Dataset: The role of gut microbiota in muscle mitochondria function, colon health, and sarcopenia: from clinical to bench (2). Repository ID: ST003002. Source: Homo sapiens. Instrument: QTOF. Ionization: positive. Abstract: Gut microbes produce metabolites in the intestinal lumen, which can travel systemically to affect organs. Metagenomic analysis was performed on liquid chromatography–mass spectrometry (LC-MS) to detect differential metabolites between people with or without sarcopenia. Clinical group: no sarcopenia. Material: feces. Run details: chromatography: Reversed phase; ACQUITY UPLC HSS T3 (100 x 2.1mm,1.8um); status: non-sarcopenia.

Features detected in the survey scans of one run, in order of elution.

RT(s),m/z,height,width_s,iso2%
335,307.227,3.6e2,2,-
335,131.086,3.4e2,2,-
336,298.141,6.8e2,3,-
336,300.157,6.0e2,2,-
336,315.195,4.0e2,2,-
336,391.209,5.6e2,3,-
336,241.104,3.2e2,3,-
337,262.981,5.8e2,87,-
337,229.142,2.9e2,14,-
338,249.146,6.6e2,59,-
338,111.000,5.4e2,3,-
338,363.155,4.9e2,2,-
338,130.024,9.3e2,4,-
338,235.131,3.8e2,12,-
339,227.164,8.7e2,27,-
339,253.142,2.5e2,4,-
339,311.221,4.0e2,3,-
339,347.242,3.6e2,2,-
339,186.119,3.4e2,13,-
339,349.176,3.0e2,3,-
340,427.266,8.0e2,6,-
340,555.270,5.3e2,2,-
340,99.980,3.0e2,7,-
340,716.318,6.1e2,3,-
340,423.361,3.5e2,2,-
341,187.064,3.2e2,5,-
341,295.152,2.9e2,9,-
342,365.193,4.8e2,55,-
342,365.171,4.5e2,6,-
342,225.148,3.9e2,8,-
342,271.060,5.0e2,2,-
342,309.167,2.6e2,5,-
343,318.227,6.3e2,34,-
343,279.157,5.8e2,32,-
343,127.075,3.2e2,16,-
344,220.094,5.2e2,3,-
344,207.158,4.4e2,4,-
344,281.173,4.6e2,35,-
344,205.105,4.3e2,2,-
345,267.157,4.8e2,33,-
346,244.226,6.7e2,2,-
346,239.164,5.4e2,35,-
346,130.159,3.4e2,4,-
346,261.101,2.4e2,5,-
346,107.967,3.2e2,5,-
347,460.342,4.1e2,2,-
347,433.219,2.7e2,3,-
348,383.204,3.3e2,16,-
349,305.172,7.0e2,39,-
349,300.217,4.4e2,41,-
349,329.150,7.3e2,3,-
349,209.154,7.3e2,60,-
349,669.287,6.9e2,3,-
350,645.290,6.2e2,4,-
350,382.153,5.8e2,2,-
351,187.065,4.0e2,4,-
351,378.246,3.9e2,31,-
351,235.131,2.7e2,3,-
352,357.279,8.7e2,3,-
352,339.268,8.7e2,2,-
352,592.344,5.6e2,2,-
352,393.299,5.1e2,2,-
352,475.376,4.8e2,2,-
352,515.369,6.4e2,2,-
353,213.148,7.7e2,7,-
353,109.101,3.9e2,7,-
353,155.107,3.4e2,6,-
354,501.321,4.5e2,2,-
354,592.321,3.1e2,7,-
355,517.385,6.3e2,3,-
355,369.132,4.0e2,3,-
355,225.147,2.6e2,3,-
356,607.311,4.9e2,3,-
356,515.299,3.5e2,2,-
356,265.179,9.6e2,57,-
356,375.214,6.6e2,4,-
356,337.236,2.8e2,10,-
356,229.142,2.8e2,7,-
358,321.242,9.8e2,4,-
358,341.193,3.5e2,29,-
359,325.199,6.1e2,8,-
359,247.169,3.6e2,3,-
360,214.180,4.3e2,8,-
360,130.159,3.2e2,3,-
361,361.175,1.0e3,3,-
361,515.370,4.2e2,2,-
361,225.184,4.2e2,17,-
361,225.148,2.6e2,2,-
362,303.232,6.5e2,4,-
362,127.075,3.0e2,11,-
362,235.131,2.9e2,6,-
363,397.227,5.8e2,3,-
363,253.179,3.4e2,16,-
363,413.206,2.9e2,2,-
363,321.167,2.7e2,6,-
363,363.190,6.5e2,3,-
363,253.142,3.1e2,2,-
364,346.257,2.4e2,2,-
365,329.149,5.4e2,3,-
365,367.209,3.8e2,62,-
